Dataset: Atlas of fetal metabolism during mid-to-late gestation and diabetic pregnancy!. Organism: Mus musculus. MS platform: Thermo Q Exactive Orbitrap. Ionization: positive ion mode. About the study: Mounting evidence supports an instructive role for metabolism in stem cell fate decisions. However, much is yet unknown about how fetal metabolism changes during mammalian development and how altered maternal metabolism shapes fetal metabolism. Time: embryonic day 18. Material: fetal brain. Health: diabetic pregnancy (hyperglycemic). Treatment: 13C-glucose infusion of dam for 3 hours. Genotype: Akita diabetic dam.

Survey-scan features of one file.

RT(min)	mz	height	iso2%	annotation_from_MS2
7.14	133.074	5.6e6	-
7.14	132.116	5.3e6	-
7.14	132.035	5.1e6	-
7.14	90.055	4.3e6	-
7.14	132.070	4.2e6	-
7.14	258.060	7.0e5	-
7.19	389.179	7.0e6	2
7.19	147.076	1.6e6	-	Glutamine, C5H10N2O3 [M+H]+
7.19	245.080	3.8e5	-
7.19	132.052	3.5e5	-
7.24	132.036	1.1e7	-
7.24	132.068	2.6e6	-
7.24	343.164	6.9e5	-
7.24	258.151	5.6e5	-
7.29	132.093	1.3e7	-
7.29	132.059	1.0e7	-
7.29	90.055	8.0e6	6
7.29	132.081	5.7e6	-
7.29	132.055	3.5e6	-
7.29	126.037	8.2e5	-
7.29	126.006	6.5e5	-
7.29	72.056	4.7e5	-
7.29	263.260	2.5e5	-
7.29	263.191	2.5e5	-
7.29	715.125	2.5e5	-
7.34	132.077	1.1e9	-
7.34	263.146	3.2e7	1	C8H19N6O4+
7.34	251.036	1.8e7	9
7.34	133.074	1.2e7	-
7.34	215.069	4.8e6	6
7.34	130.050	4.2e6	-
7.34	149.083	1.9e6	-
7.34	93.065	1.4e6	-
7.34	501.065	1.3e6	19
7.34	218.079	9.8e5	-
7.34	465.098	8.7e5	-
7.34	125.984	7.8e5	-
7.34	264.142	6.1e5	-
7.34	393.077	6.0e5	-
7.34	148.003	5.0e5	-
7.34	126.017	4.9e5	-
7.34	507.120	4.6e5	-
7.34	590.112	4.1e5	-
7.34	257.091	3.3e5	-
7.34	145.044	2.7e5	-
7.34	361.164	2.5e5	-
7.39	126.022	7.1e7	5
7.39	132.037	1.0e7	-
7.39	132.094	7.7e6	-
7.39	132.082	6.6e6	-
7.39	143.048	5.5e6	-
7.39	132.091	4.4e6	-
7.39	132.097	4.4e6	-
7.39	376.050	3.1e6	12
7.39	132.057	3.0e6	-
7.39	132.085	1.9e6	-
7.39	108.012	1.9e6	-
7.39	626.079	8.6e5	-
7.39	518.092	6.6e5	-
7.39	167.048	4.0e5	-
7.39	129.066	2.4e5	-
7.44	132.061	1.2e7	-
7.44	132.117	1.2e7	-
7.44	148.079	6.4e6	-
7.44	132.083	2.7e6	-
7.44	230.095	9.9e5	-
7.44	126.007	9.1e5	-
7.44	127.021	5.6e5	-
7.44	522.119	5.6e5	-
7.44	87.079	4.7e5	-
7.44	84.045	3.8e5	-
7.44	309.128	3.1e5	-
7.49	90.056	5.0e6	-
7.49	114.066	2.1e6	-
7.49	147.095	1.0e6	-
7.49	278.145	7.0e5	-
7.49	147.069	6.9e5	-
7.49	126.060	6.4e5	-
7.49	272.090	5.6e5	-
7.49	217.129	3.6e5	-
7.49	235.041	2.7e5	-
7.49	789.129	2.6e5	-
7.49	126.004	2.5e5	-
7.54	132.118	7.7e6	-
7.54	664.115	2.4e6	10
7.54	348.069	2.2e6	-	C10H15N5O7P+
7.54	110.027	1.4e6	-
7.54	147.056	1.4e6	-
7.54	147.081	5.3e5	-
7.54	147.051	3.2e5	-
7.54	133.040	2.9e5	-
7.54	258.075	2.6e5	-
7.59	147.076	1.3e8	8	Glutamine, C5H10N2O3 [M+H]+
7.59	130.050	1.7e7	-
7.59	133.061	3.4e6	-
7.59	332.561	1.2e6	-
7.59	148.073	1.1e6	-
7.59	293.145	8.3e5	15
7.59	190.118	4.2e5	-
7.59	101.071	3.9e5	-
